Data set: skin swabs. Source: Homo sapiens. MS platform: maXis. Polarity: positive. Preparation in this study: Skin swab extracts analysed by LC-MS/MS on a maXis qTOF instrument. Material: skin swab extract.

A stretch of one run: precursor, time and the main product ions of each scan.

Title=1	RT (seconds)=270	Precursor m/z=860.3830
- 133.0831   13
- 162.1339   11
- 326.1146   11
- 341.0602   18
- 359.0779   10
- 385.0878   100
- 386.0933   15
- 429.1125   33
- 430.1220   11
- 524.1414   9
- 728.6826   16
- 828.1377   14
- 856.5628   9
- 857.5532   18
- 857.6392   14
- 858.3934   9
- 858.5456   12
- 860.3956   65

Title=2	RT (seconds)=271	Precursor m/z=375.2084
- 127.1072   5
- 133.0824   3
- 147.1440   6
- 153.0661   3
- 191.1278   3
- 195.0764   5
- 197.0868   3
- 238.1174   3
- 243.1396   4
- 248.1586   3
- 313.2504   2
- 315.2248   5
- 355.1551   3
- 359.1970   10
- 359.2215   5
- 373.2030   12
- 373.2312   7
- 375.2125   100

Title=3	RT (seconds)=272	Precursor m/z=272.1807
- 95.0828   10
- 130.0692   10
- 169.0837   9
- 169.1108   11
- 184.8599   9
- 195.1332   28
- 196.1367   10
- 198.1848   10
- 243.2080   10
- 255.1550   100
- 255.2072   5
- 256.1526   10
- 270.2444   9

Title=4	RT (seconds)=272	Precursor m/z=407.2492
- 101.0630   25
- 102.0959   25
- 185.1272   23
- 215.1709   30
- 233.1743   23
- 252.1427   23
- 254.2119   24
- 290.1419   25
- 305.1997   38
- 313.2071   26
- 361.1851   29
- 361.3471   33
- 381.8770   30
- 382.1427   34
- 382.2069   44
- 396.6596   40
- 405.1842   23
- 407.2432   100

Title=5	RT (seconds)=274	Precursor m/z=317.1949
- 111.0392   38
- 129.0518   62
- 147.0643   45
- 149.0601   34
- 163.1450   45
- 199.1438   44
- 207.0737   38
- 211.1485   39
- 213.1304   50
- 215.1467   38
- 227.1731   33
- 230.1563   37
- 238.1616   32
- 261.1489   36
- 271.2014   100
- 273.2181   56
- 278.1837   37
- 315.2015   46

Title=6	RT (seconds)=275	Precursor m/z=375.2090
- 125.0927   19
- 145.1272   25
- 171.1355   30
- 199.1497   31
- 253.2049   20
- 255.0824   25
- 280.2307   31
- 298.1516   26
- 303.1766   25
- 330.1582   21
- 331.1440   32
- 331.1981   28
- 340.1181   19
- 345.1588   29
- 352.0191   38
- 357.2229   19
- 363.1986   44
- 373.1969   100

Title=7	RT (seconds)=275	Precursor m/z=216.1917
- 85.0598   1
- 95.0830   4
- 107.0769   1
- 155.1429   5
- 170.1608   1
- 173.0978   1
- 197.1511   2
- 198.1851   3
- 199.1679   11
- 199.2445   1
- 200.1678   1
- 201.1101   1
- 216.1928   100

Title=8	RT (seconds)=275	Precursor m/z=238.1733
- 121.0813   17
- 127.0316   22
- 163.0717   15
- 169.1649   2
- 173.1297   12
- 178.1488   20
- 196.0892   12
- 215.1385   27
- 219.1323   23
- 220.1405   13
- 238.1768   100

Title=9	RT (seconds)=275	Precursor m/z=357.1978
- 141.0929   8
- 175.1449   6
- 187.1069   6
- 224.2332   8
- 228.1824   6
- 241.1189   11
- 241.1851   12
- 260.2108   9
- 295.8394   7
- 318.1624   10
- 321.1984   7
- 322.2096   13
- 322.2448   7
- 338.6921   11
- 340.2109   6
- 355.1171   7
- 355.1898   17
- 357.2009   100

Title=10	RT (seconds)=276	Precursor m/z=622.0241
- 89.0578   22
- 193.0456   24
- 208.9618   7
- 219.1283   9
- 237.0755   20
- 339.1727   8
- 375.2153   14
- 393.9606   11
- 424.2018   7
- 469.3347   7
- 477.9951   10
- 478.1792   7
- 540.0036   13
- 603.3056   7
- 605.7887   7
- 613.2810   8
- 619.4058   13
- 622.0267   100

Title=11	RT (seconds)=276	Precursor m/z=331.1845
- 155.0661   29
- 159.1183   38
- 164.0878   34
- 165.1266   35
- 173.1327   39
- 179.1093   36
- 203.1043   39
- 235.1605   33
- 239.1131   29
- 243.1697   30
- 269.1884   36
- 287.1574   31
- 287.1915   38
- 295.2077   29
- 315.1933   100
- 329.2015   32
- 329.2807   31
- 331.1831   63

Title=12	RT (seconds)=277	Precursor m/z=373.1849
- 111.0478   3
- 129.0518   2
- 155.0663   3
- 156.0683   4
- 173.0792   54
- 174.0827   5
- 183.1003   4
- 190.0949   3
- 201.0359   3
- 201.1123   3
- 204.0723   3
- 228.1292   7
- 290.2178   3
- 313.1311   3
- 371.1899   3
- 371.2262   4
- 371.2712   3
- 373.1900   100

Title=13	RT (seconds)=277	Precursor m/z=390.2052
- 101.0551   9
- 111.0394   11
- 150.0206   5
- 155.0674   9
- 159.0516   8
- 173.0798   23
- 183.0997   9
- 227.1128   5
- 231.1413   6
- 233.1376   7
- 245.1307   13
- 345.2540   6
- 368.6594   6
- 373.1839   100
- 373.2357   10
- 374.1971   7
- 375.2028   7
- 390.2073   7

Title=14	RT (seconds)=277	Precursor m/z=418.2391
- 117.0652   17
- 150.0970   20
- 168.0787   21
- 211.1107   18
- 215.1385   16
- 245.1365   18
- 262.1230   19
- 357.2004   84
- 360.1530   17
- 369.2074   19
- 371.2589   27
- 375.2110   23
- 375.4146   17
- 382.1708   16
- 399.2361   18
- 402.2661   19
- 416.2402   18
- 418.2437   100

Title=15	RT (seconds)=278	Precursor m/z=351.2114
- 159.1116   5
- 173.1304   17
- 189.1615   8
- 241.1907   8
- 259.2054   12
- 260.2118   8
- 261.2150   7
- 263.1626   6
- 287.2008   14
- 288.1950   6
- 289.2155   5
- 305.2104   15
- 306.2158   5
- 307.2223   7
- 333.2031   100
- 334.2028   9
- 335.2176   7
- 351.2101   6

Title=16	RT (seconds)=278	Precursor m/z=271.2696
- 107.0805   6
- 109.0967   4
- 133.0655   6
- 182.0803   10
- 183.0678   7
- 183.1721   5
- 186.0670   6
- 212.1177   5
- 217.1669   6
- 227.1081   4
- 235.1704   3
- 240.1570   5
- 240.1953   3
- 240.2315   100
- 241.2332   18
- 251.1990   4
- 254.2526   21
- 266.0489   4

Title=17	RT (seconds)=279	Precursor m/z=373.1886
- 152.1122   9
- 170.0753   6
- 171.0583   9
- 171.0879   7
- 173.0766   24
- 227.1246   10
- 256.2140   10
- 290.2328   8
- 297.2409   6
- 321.1842   7
- 329.1911   6
- 329.2068   7
- 336.2574   6
- 355.2781   9
- 356.2277   5
- 357.0109   6
- 371.2374   61
- 373.1923   100

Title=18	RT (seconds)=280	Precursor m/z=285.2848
- 125.1320   1
- 171.0389   3
- 177.1043   3
- 181.0117   1
- 187.1440   4
- 199.1114   5
- 216.9438   4
- 223.1783   4
- 228.1265   3
- 240.2322   35
- 241.2312   5
- 244.1073   1
- 248.1258   2
- 260.0648   4
- 269.1708   4
- 283.1732   4
- 283.2659   3
- 285.2874   100

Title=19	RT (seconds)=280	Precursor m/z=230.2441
- 95.0833   9
- 113.9638   8
- 133.0978   9
- 142.1241   3
- 143.1415   10
- 171.0968   12
- 183.0582   8
- 230.2455   100

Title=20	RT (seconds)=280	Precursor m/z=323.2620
- 96.0902   5
- 97.0608   7
- 122.0556   5
- 161.1289   6
- 173.1330   9
- 230.2102   5
- 233.1879   5
- 234.8605   5
- 235.1411   5
- 235.1870   5
- 259.2089   6
- 262.2119   24
- 271.2059   5
- 280.1319   6
- 287.1991   10
- 289.1732   6
- 305.2044   5
- 323.2665   100

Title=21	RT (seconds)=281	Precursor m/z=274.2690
- 106.0842   6
- 107.0856   5
- 109.0973   5
- 145.0588   5
- 147.1155   4
- 165.0924   5
- 191.1492   4
- 199.0606   2
- 199.1465   6
- 219.2004   5
- 229.1900   3
- 254.2068   6
- 255.2825   1
- 256.2183   4
- 256.2483   4
- 274.2693   100

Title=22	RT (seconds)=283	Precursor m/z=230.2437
- 95.1111   13
- 159.0497   15
- 171.1369   6
- 191.1381   8
- 211.0728   9
- 230.2466   100

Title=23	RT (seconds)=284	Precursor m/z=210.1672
- 100.0986   100
- 101.1177   9
- 141.0816   5
- 149.0540   10
- 165.1378   10
- 210.1701   8

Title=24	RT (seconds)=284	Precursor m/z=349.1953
- 127.0393   25
- 157.0878   24
- 158.9606   32
- 199.1493   26
- 202.1314   34
- 211.1148   25
- 225.2016   35
- 257.1857   26
- 259.2018   34
- 269.1898   36
- 285.1835   100
- 287.2011   40
- 291.1912   25
- 305.2063   32
- 331.1875   66
- 332.1829   37
- 333.1627   26
- 347.1689   28

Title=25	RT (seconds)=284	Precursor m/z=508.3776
- 121.0763   24
- 133.0838   43
- 219.0531   23
- 238.0439   32
- 254.2198   35
- 280.1968   23
- 281.1584   23
- 282.1738   23
- 289.1718   29
- 291.1552   24
- 297.1318   25
- 323.1206   28
- 345.2190   26
- 429.1624   29
- 470.2801   25
- 493.3416   34
- 503.2770   32
- 508.3803   100

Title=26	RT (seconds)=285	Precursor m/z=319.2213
- 161.1319   29
- 173.1303   39
- 183.1151   30
- 191.1443   33
- 202.1682   29
- 213.1621   53
- 225.0937   31
- 243.2051   28
- 253.1902   31
- 255.2116   52
- 256.2189   33
- 261.2289   32
- 273.2253   100
- 277.1437   28
- 301.2194   59
- 302.2087   48
- 303.2174   34
- 317.6981   32

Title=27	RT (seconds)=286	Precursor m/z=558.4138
- 103.0755   50
- 131.0701   22
- 154.0629   22
- 162.0319   23
- 175.1320   49
- 193.0470   42
- 236.1553   32
- 239.1642   22
- 299.1684   22
- 457.2469   25
- 515.3159   22
- 517.1685   26
- 526.2858   28
- 541.3458   26
- 541.3969   68
- 542.4110   29
- 555.4125   25
- 558.4202   100

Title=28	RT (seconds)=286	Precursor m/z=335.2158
- 159.1112   17
- 185.1278   23
- 215.1430   20
- 245.2240   32
- 247.1251   17
- 247.1536   18
- 253.2080   16
- 255.2082   55
- 271.2046   17
- 273.2207   100
- 279.2321   38
- 283.2007   26
- 289.2148   57
- 301.2168   30
- 307.2203   19
- 316.1964   16
- 317.2096   52
- 319.2311   61

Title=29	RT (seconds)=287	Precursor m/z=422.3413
- 103.0445   61
- 111.0431   63
- 112.0475   60
- 133.0857   60
- 139.1508   61
- 169.1058   64
- 205.1354   60
- 210.2134   76
- 247.1683   59
- 270.2395   100
- 285.1872   74
- 293.0692   71
- 315.2389   67
- 351.1997   63
- 389.2493   83
- 420.2394   66
- 420.3196   83
- 420.7658   63

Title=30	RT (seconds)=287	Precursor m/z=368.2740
- 123.1104   35
- 152.0551   40
- 164.1189   35
- 167.1064   100
- 168.1095   39
- 179.1402   36
- 243.1981   57
- 245.1794   62
- 287.2059   65
- 289.2116   47
- 323.2246   60
- 331.1886   37
- 340.1985   33
- 349.2023   57
- 350.2003   36
- 356.1851   35
- 356.8594   35
- 359.3014   41

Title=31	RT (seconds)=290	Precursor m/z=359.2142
- 121.0950   4
- 163.0782   4
- 223.2024   4
- 241.2085   6
- 249.1510   5
- 251.0793   4
- 263.1749   5
- 271.2022   4
- 295.2004   3
- 299.1658   4
- 302.2200   4
- 318.2137   4
- 324.2042   6
- 339.2701   4
- 341.2019   7
- 357.1536   4
- 357.2014   100
- 359.2162   76

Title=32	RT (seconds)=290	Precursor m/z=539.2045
- 133.0848   7
- 146.0873   4
- 177.1087   3
- 184.0650   3
- 206.0551   3
- 241.1732   4
- 254.2458   3
- 295.1890   3
- 333.2078   5
- 335.1380   3
- 345.3262   5
- 357.1947   3
- 393.1460   5
- 496.1974   3
- 498.5022   3
- 519.2849   3
- 536.3495   3
- 539.2076   100

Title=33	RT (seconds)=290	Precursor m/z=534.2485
- 102.0652   9
- 173.0784   21
- 243.1198   24
- 243.1546   9
- 244.1191   15
- 272.1467   9
- 288.1324   8
- 356.2779   17
- 364.1877   60
- 365.1988   16
- 400.2958   8
- 443.3188   7
- 444.3298   9
- 445.3297   7
- 472.3362   8
- 517.2279   21
- 517.3801   7
- 532.3762   100

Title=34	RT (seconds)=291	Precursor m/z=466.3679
- 101.0582   100
- 161.0588   16
- 161.1293   26
- 217.1417   26
- 227.1425   16
- 242.2429   73
- 257.9284   18
- 264.1769   16
- 314.2791   21
- 388.7459   17
- 404.3392   45
- 413.2995   24
- 418.3565   22
- 424.2366   18
- 445.1659   22
- 463.7962   17
- 463.8295   25
- 464.3597   66

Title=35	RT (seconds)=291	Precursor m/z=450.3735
- 107.0865   12
- 111.0764   11
- 206.0640   14
- 213.1902   10
- 244.0628   9
- 293.2149   10
- 300.2869   11
- 301.3039   11
- 333.7444   11
- 355.2854   15
- 363.1834   10
- 373.0984   10
- 375.1461   11
- 391.2092   10
- 395.6845   10
- 425.2723   9
- 448.2873   10
- 450.3777   100

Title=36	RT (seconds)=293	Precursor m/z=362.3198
- 89.0588   3
- 151.1129   2
- 179.0811   2
- 180.1080   2
- 212.2336   49
- 213.2404   6
- 227.1728   2
- 245.0588   2
- 255.1255   2
- 259.1688   3
- 273.1419   2
- 301.1787   3
- 302.1971   2
- 310.1762   2
- 360.1848   2
- 360.2172   3
- 360.2469   2
- 362.3247   100

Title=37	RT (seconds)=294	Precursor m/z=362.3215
- 120.9967   6
- 195.0008   3
- 203.1039   4
- 209.1089   3
- 212.2337   25
- 222.1174   5
- 236.9368   4
- 245.2236   3
- 249.1545   4
- 285.1854   4
- 301.0955   5
- 316.2811   4
- 338.2220   4
- 339.2097   4
- 344.2181   4
- 352.1790   5
- 360.2229   8
- 362.3250   100

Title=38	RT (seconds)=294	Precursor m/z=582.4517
- 80.0547   2
- 133.0832   5
- 241.1978   2
- 256.2586   3
- 257.2678   2
- 305.1552   3
- 344.3133   4
- 345.2090   3
- 375.2168   4
- 388.3377   12
- 411.1084   2
- 421.6863   2
- 432.3722   9
- 433.3796   4
- 463.2517   2
- 476.3937   3
- 576.8184   3
- 582.4569   100

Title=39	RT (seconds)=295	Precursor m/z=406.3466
- 97.0943   2
- 133.0841   1
- 141.0513   1
- 165.1228   1
- 193.1187   1
- 212.2350   39
- 213.2395   5
- 214.2445   1
- 230.2530   1
- 231.2083   1
- 256.2648   1
- 286.0913   1
- 317.6549   1
- 346.2937   1
- 386.1367   1
- 386.8123   1
- 389.2358   2
- 406.3501   100

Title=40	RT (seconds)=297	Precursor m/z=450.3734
- 89.0588   7
- 133.0843   6
- 141.1241   4
- 158.0939   3
- 163.1481   3
- 172.1181   3
- 177.1189   3
- 190.8705   4
- 191.1394   4
- 212.2354   58
- 222.0846   3
- 231.1342   3
- 254.7243   4
- 371.1219   3
- 391.1130   3
- 433.2183   3
- 447.1878   3
- 450.3765   100

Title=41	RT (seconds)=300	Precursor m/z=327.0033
- 95.0799   13
- 98.9814   100
- 99.0035   15
- 99.9821   15
- 174.9890   68
- 188.1527   15
- 213.1592   14
- 224.0818   15
- 224.1506   45
- 246.1475   14
- 250.9658   14
- 250.9967   36
- 252.9923   33
- 299.1597   13
- 302.6750   17
- 311.1618   13
- 314.1913   20
- 327.0073   32

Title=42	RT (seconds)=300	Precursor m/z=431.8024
- 89.0582   52
- 103.0736   32
- 120.0827   40
- 213.1211   39
- 229.1116   40
- 238.1522   41
- 304.2413   39
- 364.2934   41
- 402.3270   47
- 409.1879   39
- 413.2850   61
- 415.2445   59
- 421.2676   34
- 423.8015   33
- 429.2114   37
- 429.2719   100
- 430.2970   46
- 431.8014   49

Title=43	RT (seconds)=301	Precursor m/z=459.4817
- 212.2346   2
- 230.2447   100
- 231.2475   14
- 232.2541   2
- 459.4868   32

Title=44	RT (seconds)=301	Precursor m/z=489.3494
- 89.0592   42
- 163.0755   41
- 163.1468   64
- 187.1484   55
- 199.1514   51
- 201.1605   42
- 229.1925   41
- 261.1854   72
- 279.1631   43
- 290.1800   42
- 347.1568   48
- 407.3374   95
- 435.3237   79
- 453.3127   65
- 472.3062   79
- 473.1489   100
- 474.1449   79
- 487.3122   61

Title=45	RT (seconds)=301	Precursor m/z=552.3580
- 149.0215   42
- 150.0251   4
- 167.0770   2
- 193.0478   100
- 194.0515   11
- 195.0526   4
- 297.0437   4
- 341.0618   8
- 385.0892   47
- 386.0945   15
- 511.3361   15
- 512.3430   5
- 513.3433   3
- 533.1025   15
- 534.1100   4
- 550.4166   2

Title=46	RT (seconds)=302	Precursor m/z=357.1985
- 157.1039   2
- 163.1400   2
- 165.0501   2
- 173.0975   2
- 183.1351   2
- 199.1450   2
- 259.1444   2
- 274.2224   2
- 297.2143   2
- 302.1220   2
- 309.0127   2
- 315.2182   2
- 317.2094   2
- 339.1693   3
- 348.1992   2
- 355.1733   2
- 355.2454   4
- 357.2010   100

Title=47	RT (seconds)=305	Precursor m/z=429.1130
- 125.1243   4
- 147.1005   5
- 193.0511   12
- 217.1624   3
- 237.0727   7
- 239.1498   4
- 300.1951   4
- 341.0679   12
- 342.3055   3
- 355.7818   3
- 359.0750   7
- 360.0867   7
- 385.0878   32
- 386.0960   4
- 403.1006   5
- 412.2585   4
- 427.2485   4
- 429.1186   100

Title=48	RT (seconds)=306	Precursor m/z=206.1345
- 76.0769   11
- 102.0583   11
- 149.0466   9
- 171.1178   6
- 182.1075   11
- 187.1156   8
- 188.1165   5
- 189.1320   9
- 206.1349   100

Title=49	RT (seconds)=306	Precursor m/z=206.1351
- 76.0736   10
- 147.1196   8
- 170.1210   9
- 171.1200   12
- 188.1230   17
- 189.1621   8
- 199.1174   9
- 206.1363   100

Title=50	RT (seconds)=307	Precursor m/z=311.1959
- 85.1008   13
- 98.9790   39
- 143.0076   100
- 144.0146   12
- 168.9838   17
- 219.1041   15
- 223.2233   16
- 227.1756   8
- 250.8499   8
- 251.1586   22
- 275.1626   14
- 277.1568   11
- 277.2149   15
- 293.2045   11
- 293.2787   12
- 295.2036   12
- 309.1969   12
- 309.2155   10

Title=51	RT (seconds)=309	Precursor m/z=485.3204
- 103.1090   8
- 109.1032   6
- 123.1160   6
- 145.1248   8
- 147.0750   7
- 159.1057   7
- 170.0992   7
- 175.1070   12
- 179.1405   7
- 206.0629   7
- 216.1397   7
- 236.1674   7
- 355.2567   12
- 361.2090   7
- 418.1083   6
- 460.1400   6
- 483.3098   13
- 485.3251   100

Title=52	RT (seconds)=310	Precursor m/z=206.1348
- 76.0735   13
- 95.0445   8
- 102.0533   7
- 102.0719   8
- 152.8181   3
- 170.0864   12
- 178.9923   8
- 188.1263   11
- 194.1123   13
- 206.1359   100

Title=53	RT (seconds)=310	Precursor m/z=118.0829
- 90.9008   7
- 91.0568   20
- 118.0841   100

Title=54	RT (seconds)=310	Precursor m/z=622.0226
- 87.0415   9
- 101.0602   7
- 177.1112   8
- 193.0450   16
- 226.1319   7
- 232.1155   7
- 238.0722   7
- 313.1195   8
- 313.2495   7
- 353.2157   8
- 373.1665   10
- 385.0841   9
- 409.0996   7
- 482.1302   7
- 534.2368   7
- 614.8953   9
- 619.4133   13
- 622.0298   100

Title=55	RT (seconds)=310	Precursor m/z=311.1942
- 98.9829   52
- 109.1006   24
- 135.0944   40
- 143.0094   100
- 177.1251   18
- 178.0705   17
- 216.9967   23
- 221.0275   18
- 264.2056   27
- 275.2283   23
- 277.1635   17
- 291.1908   24
- 292.1942   20
- 293.1764   19
- 293.2067   47
- 300.8012   20
- 309.1931   27
- 311.1937   28

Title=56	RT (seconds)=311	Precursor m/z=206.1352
- 76.0781   19
- 80.9447   8
- 95.0496   8
- 154.8749   10
- 188.1242   28
- 189.1580   11
- 206.1391   100

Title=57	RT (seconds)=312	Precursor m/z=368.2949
- 119.0809   9
- 135.0871   10
- 153.0499   11
- 167.1041   20
- 177.1017   13
- 187.0061   10
- 213.1256   15
- 231.2019   10
- 233.1098   14
- 239.1496   13
- 268.2675   18
- 287.2007   17
- 289.2116   11
- 306.2156   10
- 307.2225   14
- 351.2690   100
- 352.2726   11
- 368.2995   18

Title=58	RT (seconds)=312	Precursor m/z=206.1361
- 123.0770   7
- 125.9834   11
- 206.1354   100

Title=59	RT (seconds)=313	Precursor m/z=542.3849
- 101.0608   76
- 101.0869   38
- 125.0848   39
- 147.1024   41
- 175.1278   39
- 217.1437   78
- 239.1659   45
- 275.1836   39
- 283.1772   40
- 327.2075   42
- 415.3146   45
- 437.1862   78
- 489.1369   38
- 490.1471   47
- 496.7869   44
- 503.3855   41
- 523.8378   39
- 525.3580   100

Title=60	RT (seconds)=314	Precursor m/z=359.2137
- 131.0833   26
- 193.1188   29
- 193.1589   31
- 255.1742   10
- 273.1392   41
- 273.8705   24
- 289.1780   25
- 301.2184   67
- 315.2021   39
- 331.1870   28
- 339.2098   29
- 341.1963   36
- 343.0687   28
- 357.2008   100

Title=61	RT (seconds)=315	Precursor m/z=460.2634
- 89.0546   5
- 92.0529   4
- 105.1096   5
- 119.0828   39
- 129.0476   5
- 135.0774   14
- 147.0618   9
- 188.1259   5
- 198.0892   5
- 273.1327   5
- 281.1312   10
- 355.1853   5
- 415.2088   100
- 416.2107   10
- 427.2800   6
- 439.1787   6
- 440.3457   5
- 460.2667   50

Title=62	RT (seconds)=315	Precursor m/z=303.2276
- 109.0968   23
- 123.1109   20
- 133.0984   17
- 149.1308   16
- 179.1089   22
- 191.1070   17
- 199.1492   14
- 201.1616   15
- 217.1193   19
- 225.1281   18
- 240.2253   15
- 255.2116   38
- 257.2218   29
- 283.2057   14
- 285.2267   20
- 301.2111   100
- 301.2821   21
- 303.2268   53

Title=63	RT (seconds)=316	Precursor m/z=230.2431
- 102.9510   5
- 171.0900   5
- 187.1122   6
- 212.2341   11
- 230.2467   100

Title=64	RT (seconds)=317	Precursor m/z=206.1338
- 76.0731   78
- 102.0552   100
- 103.0709   84
- 143.9983   97
- 170.1148   47
- 189.7963   45
- 202.8958   49

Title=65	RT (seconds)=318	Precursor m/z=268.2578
- 83.0835   3
- 84.9564   4
- 98.9817   11
- 111.1108   5
- 115.0367   4
- 214.1139   5
- 221.0923   3
- 226.1119   5
- 251.1857   3
- 268.2610   100

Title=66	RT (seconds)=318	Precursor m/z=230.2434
- 109.0970   10
- 139.1140   12
- 174.9895   11
- 197.0968   10
- 230.2463   100

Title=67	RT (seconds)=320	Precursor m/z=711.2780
- 87.0366   7
- 227.9304   5
- 244.2228   8
- 252.1631   6
- 262.1642   5
- 266.2024   6
- 301.2169   9
- 367.1312   6
- 387.1569   6
- 441.1969   6
- 471.2352   7
- 539.1987   6
- 583.4558   5
- 589.2861   7
- 708.4338   6
- 709.4197   8
- 709.4857   11
- 711.2874   100

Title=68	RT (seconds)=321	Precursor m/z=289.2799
- 98.1005   7
- 106.0821   8
- 109.0909   7
- 121.0605   7
- 133.1008   9
- 205.1152   7
- 223.1120   11
- 224.2108   6
- 226.2156   24
- 227.1933   9
- 227.2299   6
- 237.2066   6
- 244.1532   6
- 244.2217   100
- 245.1960   8
- 245.2321   24
- 246.2275   7
- 270.1891   10

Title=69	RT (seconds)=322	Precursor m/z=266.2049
- 93.0675   6
- 98.9810   22
- 206.1070   5
- 211.1059   8
- 247.0722   7
- 249.1793   3
- 266.2084   100

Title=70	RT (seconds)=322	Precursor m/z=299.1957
- 95.0865   14
- 151.0712   13
- 152.0577   14
- 159.0671   13
- 174.1164   13
- 183.9713   15
- 211.1493   30
- 240.1462   14
- 240.2294   37
- 241.1967   13
- 245.1539   12
- 253.1945   100
- 254.2045   18
- 255.2120   13
- 259.2488   11
- 263.1954   16
- 273.2137   13
- 297.2771   12

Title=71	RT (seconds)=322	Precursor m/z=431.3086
- 91.0534   9
- 121.0965   14
- 147.1188   15
- 149.1296   12
- 161.1313   13
- 162.1259   9
- 173.1274   8
- 175.1446   11
- 181.1100   10
- 233.1520   13
- 235.1654   13
- 248.1737   8
- 313.2113   10
- 355.2627   9
- 395.2959   15
- 413.3058   100
- 414.3041   22
- 431.3131   29

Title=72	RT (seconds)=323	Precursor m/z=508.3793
- 125.0898   31
- 139.1495   24
- 159.1123   26
- 173.0744   24
- 234.1523   30
- 243.0430   27
- 244.2354   32
- 270.2366   49
- 271.2461   41
- 298.2086   24
- 314.2735   50
- 314.3001   32
- 327.2016   34
- 341.0824   23
- 358.2939   100
- 362.2112   27
- 403.3174   51
- 508.3856   47

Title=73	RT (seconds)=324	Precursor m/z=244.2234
- 95.0839   11
- 109.0954   8
- 158.9546   9
- 225.1853   7
- 226.1884   12
- 226.2157   10
- 241.0182   5
- 244.2238   100

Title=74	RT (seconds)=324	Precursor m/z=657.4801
- 117.0913   20
- 135.0894   10
- 163.1033   10
- 175.1303   33
- 314.2659   16
- 358.2913   56
- 359.2924   10
- 402.3193   85
- 403.3236   28
- 423.2687   11
- 446.3473   46
- 448.3604   10
- 490.3684   55
- 491.3701   23
- 534.3943   43
- 535.4053   13
- 640.4600   100
- 641.4664   40
